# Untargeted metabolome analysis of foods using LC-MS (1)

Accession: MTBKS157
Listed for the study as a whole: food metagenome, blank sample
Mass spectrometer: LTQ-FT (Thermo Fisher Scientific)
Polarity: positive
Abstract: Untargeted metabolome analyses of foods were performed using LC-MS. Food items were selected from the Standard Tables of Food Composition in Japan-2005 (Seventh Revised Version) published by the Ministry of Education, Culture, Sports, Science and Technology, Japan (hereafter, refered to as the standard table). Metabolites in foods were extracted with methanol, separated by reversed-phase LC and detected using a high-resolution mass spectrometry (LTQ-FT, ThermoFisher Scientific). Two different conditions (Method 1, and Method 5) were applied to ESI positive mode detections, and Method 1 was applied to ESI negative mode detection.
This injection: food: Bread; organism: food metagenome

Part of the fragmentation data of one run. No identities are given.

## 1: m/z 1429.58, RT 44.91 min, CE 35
629.242=9  714.482=6  724.694=16  804.570=6  863.918=8  1090.816=34  1106.466=22  1254.825=7  1266.952=13  1298.112=20  1300.593=25  1301.719=12  1311.362=19  1344.959=12  1370.221=14  1373.522=15  1403.810=12  1410.872=100  1413.073=8  1415.099=50

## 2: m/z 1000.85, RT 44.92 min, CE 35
643.475=24  716.561=20  737.299=18  746.047=19  790.405=16  834.842=37  836.041=24  847.025=16  869.396=24  870.682=33  875.796=28  884.409=28  886.622=73  895.347=17  900.675=16  913.222=18  919.317=57  927.169=50  928.375=17  931.035=30  932.516=29  947.152=16  951.457=18  954.410=18  970.295=31  982.799=27  985.161=100  985.949=30

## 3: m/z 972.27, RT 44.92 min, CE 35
260.826=11  335.356=32  490.581=15  539.358=77  553.332=45  579.804=40  616.479=61  702.096=52  730.465=62  745.433=22  822.549=50  846.394=48  858.199=37  879.108=29  879.805=16  899.226=12  909.499=100  944.696=54  951.288=27  953.576=36  954.451=23

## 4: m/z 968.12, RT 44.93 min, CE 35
560.539=8  644.692=25  690.952=50  753.614=31  757.371=18  799.494=20  813.962=45  833.507=14  884.959=27  898.407=7  903.953=37  936.341=13  945.859=60  949.913=100  950.888=34  951.726=36  953.310=15

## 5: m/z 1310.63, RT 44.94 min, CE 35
502.729=12  544.387=31  585.894=35  598.761=33  616.332=33  671.085=50  734.474=38  807.445=22  816.154=23  840.960=13  909.805=11  965.719=26  1012.207=53  1024.187=89  1065.931=45  1098.057=55  1158.802=36  1163.834=33  1181.784=25  1225.541=46  1241.648=42  1245.544=8  1257.865=40  1266.579=100  1275.028=27  1292.717=89  1293.902=34

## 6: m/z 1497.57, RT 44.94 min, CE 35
541.190=24  557.441=17  1184.275=32  1218.865=16  1309.750=100  1478.392=39

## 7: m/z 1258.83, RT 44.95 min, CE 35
625.112=40  638.328=30  682.302=20  695.514=21  696.401=16  725.573=22  791.197=29  796.632=100  885.060=46  892.792=32  924.567=27  929.363=17  930.407=28  950.371=18  988.608=18  992.546=22  998.591=17  1049.818=36  1081.556=22  1153.387=39  1171.331=28  1216.724=32  1219.904=30  1227.947=25  1231.577=46  1237.647=39  1238.918=22  1241.098=41

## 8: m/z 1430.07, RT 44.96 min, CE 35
620.825=38  651.418=31  846.321=34  866.378=15  900.621=12  916.667=13  967.248=13  1039.328=49  1048.092=71  1066.810=23  1126.522=34  1260.172=14  1354.501=45  1366.202=43  1401.951=28  1412.518=100

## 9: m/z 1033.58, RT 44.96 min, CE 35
653.123=9  680.225=5  734.120=7  760.790=4  766.932=11  901.063=11  950.382=22  958.769=12  989.698=14  1001.075=100  1008.464=24

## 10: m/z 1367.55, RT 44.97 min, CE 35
606.519=22  674.391=12  744.342=85  802.653=19  881.615=23  906.563=48  1011.786=71  1028.790=47  1121.834=60  1196.646=15  1198.222=100  1252.567=43  1349.354=27

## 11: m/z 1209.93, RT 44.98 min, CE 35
595.167=20  603.362=36  695.413=18  708.888=16  711.337=37  731.588=21  779.381=34  821.404=62  822.054=17  894.327=24  1023.624=29  1034.404=47  1037.233=22  1046.087=23  1090.730=26  1114.994=34  1119.300=38  1127.104=22  1147.412=57  1152.094=16  1170.501=100  1173.666=21  1182.054=37  1187.908=50  1188.752=18  1191.875=26  1192.920=19  1194.618=41

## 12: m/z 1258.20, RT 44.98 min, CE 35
598.540=20  644.514=17  754.629=19  755.811=44  771.108=50  803.487=14  811.445=24  831.031=45  863.125=19  875.062=15  882.697=10  968.958=45  1002.728=12  1005.665=18  1008.881=30  1068.709=15  1081.927=32  1107.080=15  1135.908=28  1143.683=12  1150.506=25  1158.855=19  1204.182=31  1213.666=60  1220.337=27  1226.682=10  1230.950=100  1239.456=18

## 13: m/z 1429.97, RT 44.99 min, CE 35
621.583=40  644.649=28  674.382=23  725.465=17  773.355=100  1205.047=32  1215.770=12  1328.503=36  1347.780=23  1361.400=31  1370.553=74  1384.768=35  1393.984=47  1407.964=82  1428.260=17

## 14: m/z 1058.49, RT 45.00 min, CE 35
482.280=21  508.491=30  604.429=34  621.379=35  715.475=22  752.260=21  829.655=47  838.649=37  860.463=24  877.670=20  880.497=27  913.400=34  915.585=25  925.620=23  926.457=93  938.584=39  949.260=48  969.467=47  971.890=49  984.444=28  1001.627=29  1007.945=100  1013.875=21  1020.516=37  1039.097=36  1040.649=66  1041.641=34  1043.714=26

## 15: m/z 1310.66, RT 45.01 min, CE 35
776.469=39  817.235=48  966.538=83  975.298=12  976.583=49  1051.599=22  1197.058=100  1267.579=25  1282.755=13  1292.599=56  1302.391=18

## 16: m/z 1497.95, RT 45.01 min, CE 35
472.336=44  601.429=10  687.526=7  742.576=3  993.835=4  1003.919=13  1030.254=6  1090.262=7  1117.624=21  1479.424=100

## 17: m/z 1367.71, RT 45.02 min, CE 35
692.387=20  973.757=28  1179.758=22  1185.626=27  1219.673=19  1259.753=98  1335.203=52  1339.633=100  1349.698=70

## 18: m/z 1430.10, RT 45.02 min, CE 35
449.177=8  583.457=17  600.687=6  671.055=23  733.979=16  747.390=31  762.896=100  796.406=12  816.789=7  940.496=21  1074.085=8  1158.024=16  1268.124=31  1302.773=8  1330.007=35  1347.249=10  1359.968=34  1401.662=5  1411.544=34  1412.661=8

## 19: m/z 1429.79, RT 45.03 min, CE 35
596.847=14  834.770=38  877.512=33  957.504=17  1145.172=30  1188.727=14  1337.467=100  1370.234=49  1384.841=30  1396.817=100  1411.525=28  1412.258=52

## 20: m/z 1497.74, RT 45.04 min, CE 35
505.780=8  756.250=27  832.142=10  1129.896=14  1158.641=21  1223.043=100  1335.177=7  1443.832=36  1449.356=31

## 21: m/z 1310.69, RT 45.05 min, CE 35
889.784=26  992.866=11  1048.453=32  1066.527=39  1101.020=100  1196.824=15  1250.281=29  1274.870=27  1296.004=22

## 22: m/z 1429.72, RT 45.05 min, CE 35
814.485=31  821.323=23  855.335=30  916.448=29  928.668=35  967.810=28  1002.519=53  1022.723=20  1043.501=11  1198.457=95  1259.046=100  1312.358=49  1346.307=58  1384.724=48  1401.623=75  1411.904=18

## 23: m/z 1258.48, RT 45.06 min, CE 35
542.541=26  788.508=32  815.780=14  823.208=10  854.059=27  981.660=100  1033.698=13  1094.979=39  1107.538=29  1128.506=27  1140.560=49  1171.373=19  1215.481=45  1240.779=29

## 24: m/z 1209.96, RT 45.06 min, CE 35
355.202=16  672.478=17  679.558=29  763.648=22  777.789=84  817.425=44  891.425=18  906.294=18  942.948=21  962.737=18  974.401=28  1008.290=50  1032.319=18  1044.046=45  1072.664=51  1078.312=28  1080.728=51  1084.040=45  1094.890=24  1100.882=74  1105.264=28  1112.610=34  1119.319=23  1124.098=100  1141.614=64  1158.937=24  1171.403=38  1177.164=58

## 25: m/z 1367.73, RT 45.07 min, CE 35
542.440=10  604.810=13  671.417=29  674.104=20  876.755=100  884.302=27  998.760=13  1059.918=33  1084.270=61  1140.419=72  1141.479=12  1197.778=27  1285.481=58  1349.974=74

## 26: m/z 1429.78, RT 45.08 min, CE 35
687.493=50  972.736=31  1001.467=23  1024.939=24  1157.972=33  1173.496=46  1200.281=20  1260.262=32  1384.707=100  1412.629=21

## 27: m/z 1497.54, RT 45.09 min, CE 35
613.089=52  1267.302=36  1347.770=44  1387.970=100  1480.876=80

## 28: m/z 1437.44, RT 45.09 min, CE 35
436.679=14  627.837=15  694.274=43  908.683=17  934.519=27  1033.514=34  1047.740=13  1146.551=55  1283.010=16  1289.407=22  1306.798=44  1314.653=30  1336.705=100  1353.625=23  1402.528=95  1404.597=12  1405.929=40  1419.727=13  1420.480=77

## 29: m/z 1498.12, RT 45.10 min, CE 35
693.808=24  787.379=31  918.431=100  1249.807=21  1382.525=55  1444.881=15  1449.409=44

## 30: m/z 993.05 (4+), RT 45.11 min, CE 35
1036.273=6  1106.268=7  1142.957=5  1340.196=3  1805.951=3  1860.949=6  1881.286=7  1886.968=5  1889.684=28  1895.612=3  1903.246=42  1910.752=12  1920.454=6  1947.256=8  1953.651=5  1963.433=4  1964.304=15  1972.756=3  1973.429=4  1975.412=4  1978.891=11  1984.761=17  1985.810=6  1989.047=7  1994.389=100  1995.179=6  1998.100=38  1998.987=87

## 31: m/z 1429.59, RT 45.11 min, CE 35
427.189=42  752.341=28  846.027=32  895.581=12  934.086=37  1090.597=17  1091.629=36  1122.977=49  1140.463=31  1169.740=21  1204.953=16  1390.316=100  1410.629=38

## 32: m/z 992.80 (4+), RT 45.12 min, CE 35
862.810=3  1846.489=28  1884.071=4  1899.910=3  1913.202=2  1928.812=3  1939.652=5  1944.140=17  1945.519=9  1947.107=14  1956.345=2  1958.287=5  1959.406=18  1963.810=3  1969.594=11  1972.389=100  1974.506=54  1977.803=8  1979.989=13  1981.673=4  1988.484=6  1989.239=10  1993.146=2  1994.589=7  1995.457=12  1996.343=31  1997.419=5  1999.582=21

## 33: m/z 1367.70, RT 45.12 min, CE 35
1142.532=33  1261.815=27  1326.991=100  1349.028=64  1355.094=50

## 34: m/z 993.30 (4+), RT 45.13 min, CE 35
635.397=5  636.380=4  653.346=18  762.142=13  834.223=3  843.048=5  843.872=4  893.479=6  938.442=6  1032.562=6  1033.620=3  1099.869=2  1105.975=100  1142.100=30  1142.757=42  1191.603=3  1241.554=3  1339.564=4  1684.894=2  1913.387=3  1939.636=33  1958.894=14  1968.147=4  1974.004=6  1985.487=15  1986.209=8  1992.089=3  1997.795=2

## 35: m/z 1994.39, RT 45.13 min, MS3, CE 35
1845.656=10  1858.167=6  1877.485=6  1887.060=15  1888.035=2  1896.101=10  1911.946=14  1920.592=3  1922.073=5  1927.088=29  1929.435=5  1932.691=100  1934.750=8  1942.536=5  1945.616=24  1949.834=4  1951.634=20  1957.319=27  1961.274=56  1963.725=11  1968.872=25  1974.087=3  1976.987=3  1980.094=12  1983.521=3  1984.654=44  1988.767=54  1992.414=10

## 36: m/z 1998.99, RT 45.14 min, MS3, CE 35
1135.882=2  1744.334=2  1796.907=2  1843.079=3  1845.716=20  1864.164=23  1864.977=22  1873.777=6  1913.886=4  1914.675=5  1941.137=3  1942.579=2  1951.106=10  1952.256=4  1954.708=2  1955.509=7  1956.724=2  1957.971=4  1960.972=6  1962.874=5  1964.497=3  1969.631=4  1972.384=8  1973.858=9  1979.356=70  1982.881=100  1988.715=28  1992.501=2

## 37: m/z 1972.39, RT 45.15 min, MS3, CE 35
762.651=1  822.963=1  1604.022=1  1725.916=1  1768.725=1  1837.845=3  1866.346=2  1873.195=1  1883.014=2  1889.404=13  1898.404=20  1904.894=10  1908.544=2  1918.411=21  1921.257=8  1927.272=100  1928.303=17  1929.630=5  1934.812=4  1941.787=6  1943.992=72  1945.806=10  1947.767=24  1949.588=9  1958.379=3  1962.709=2  1963.654=8  1970.375=15

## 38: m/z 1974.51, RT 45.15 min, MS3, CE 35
1186.332=3  1703.542=2  1707.388=2  1717.468=3  1830.708=3  1841.952=5  1889.137=4  1892.160=4  1894.395=14  1896.144=4  1926.676=3  1935.393=7  1938.034=8  1941.353=3  1941.996=6  1944.134=15  1948.393=2  1951.400=5  1953.844=14  1954.635=100  1957.995=29  1959.915=49  1961.996=8  1964.390=11  1968.302=6  1970.247=6  1971.518=27  1972.258=69

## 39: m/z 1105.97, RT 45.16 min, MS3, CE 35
517.647=41  565.486=29  583.521=89  584.302=43  678.993=17  1032.381=100  1033.036=30  1088.940=33

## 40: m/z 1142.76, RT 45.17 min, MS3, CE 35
455.128=6  583.576=8  584.470=4  769.529=9  810.677=6  845.898=7  851.258=4  907.200=19  908.663=13  923.566=10  955.674=6  971.728=6  985.356=6  1001.954=7  1002.704=6  1011.957=12  1020.625=100  1021.439=25  1026.859=6  1040.590=4  1045.380=16  1053.926=5  1078.918=6  1094.073=7  1094.803=6  1124.551=5  1127.837=5  1133.170=6

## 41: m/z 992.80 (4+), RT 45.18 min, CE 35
635.355=6  653.346=18  761.879=17  843.074=5  893.222=5  933.827=4  938.189=11  942.584=4  974.473=4  1032.541=9  1099.806=5  1105.714=100  1142.248=56  1191.660=3  1339.292=4  1684.822=4  1858.454=6  1860.689=3  1869.515=6  1921.382=5  1928.350=18  1943.588=6  1952.450=6  1962.430=4  1971.801=8  1975.846=3  1998.219=5  1999.379=16

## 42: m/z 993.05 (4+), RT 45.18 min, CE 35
1142.329=2  1708.916=2  1803.708=2  1814.885=27  1817.281=2  1818.011=1  1832.267=2  1840.987=8  1855.469=2  1896.816=3  1905.934=6  1907.461=4  1916.378=4  1931.977=2  1934.770=2  1937.811=3  1955.137=2  1963.777=2  1965.818=2  1976.506=11  1978.173=2  1985.420=3  1986.720=1  1990.011=4  1991.279=11  1992.480=2  1993.361=10  1995.131=100

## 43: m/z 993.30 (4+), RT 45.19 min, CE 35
635.409=6  636.399=4  653.340=19  654.346=4  762.083=16  795.441=2  843.126=5  893.449=8  933.584=3  938.333=3  960.651=3  1032.569=7  1033.656=3  1099.960=5  1105.989=100  1142.129=27  1142.769=26  1191.680=3  1192.431=5  1241.389=2  1290.812=2  1339.253=4  1340.039=3  1825.565=4  1958.010=12  1964.493=5  1970.234=3  1988.130=16

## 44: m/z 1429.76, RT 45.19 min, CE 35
382.896=22  654.093=41  685.988=28  699.630=31  814.408=24  820.567=16  918.086=26  1087.692=9  1184.687=16  1284.082=9  1299.294=14  1300.850=24  1312.509=14  1315.908=29  1330.796=16  1349.765=6  1393.659=16  1400.672=14  1417.488=100

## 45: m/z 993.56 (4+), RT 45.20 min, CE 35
635.394=7  636.431=6  653.379=15  654.440=4  762.129=19  834.411=3  843.359=9  893.594=6  938.539=6  942.804=3  960.825=3  1032.571=7  1033.571=4  1100.410=6  1106.180=100  1142.496=46  1143.323=19  1192.240=3  1241.523=4  1339.435=3  1340.149=3  1867.477=10  1947.304=10  1953.930=3  1961.892=3  1973.623=7  1996.110=11  1998.802=4

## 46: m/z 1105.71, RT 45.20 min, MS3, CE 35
753.733=92  834.469=42  865.828=42  1001.658=100

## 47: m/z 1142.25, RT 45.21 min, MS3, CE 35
455.130=17  583.181=38  584.753=23  653.348=12  768.351=13  809.824=15  875.130=68  908.753=6  985.658=69  1021.032=100  1093.611=44

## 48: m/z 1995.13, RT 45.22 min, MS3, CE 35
1578.741=1  1809.769=2  1819.907=2  1825.040=5  1831.525=5  1854.290=2  1886.740=1  1899.667=1  1911.066=7  1922.641=21  1925.016=1  1938.470=1  1940.068=17  1943.489=24  1946.019=3  1950.606=31  1955.014=5  1957.368=6  1959.659=1  1961.054=5  1964.122=100  1965.521=10  1967.881=28  1984.675=1  1990.253=2  1992.330=1  1993.057=2

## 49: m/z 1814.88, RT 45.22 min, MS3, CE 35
658.052=19  837.290=17  989.174=21  1343.528=75  1608.505=21  1668.822=11  1760.197=14  1777.001=32  1780.961=15  1793.317=33  1799.713=93  1808.277=100

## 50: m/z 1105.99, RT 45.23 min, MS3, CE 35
341.932=5  391.394=6  426.362=8  441.337=9  469.777=25  583.277=6  584.456=14  599.725=9  669.158=4  722.915=4  739.827=7  753.541=9  776.232=6  778.115=15  778.993=7  806.517=12  850.908=23  881.751=5  933.665=27  934.664=17  996.782=7  1001.907=6  1014.623=16  1022.704=4  1032.542=100  1033.560=46  1070.685=12  1088.849=5

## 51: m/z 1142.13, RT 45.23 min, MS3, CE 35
425.278=6  442.905=4  455.232=8  472.513=7  517.652=6  583.434=17  682.828=7  742.263=13  774.441=11  811.120=4  836.837=9  851.096=14  873.391=4  906.568=11  919.900=33  925.173=10  927.734=6  972.204=6  1002.654=8  1011.939=19  1020.761=100  1036.998=6  1039.388=16  1045.372=8  1061.469=5  1093.705=12  1124.857=14  1133.110=8
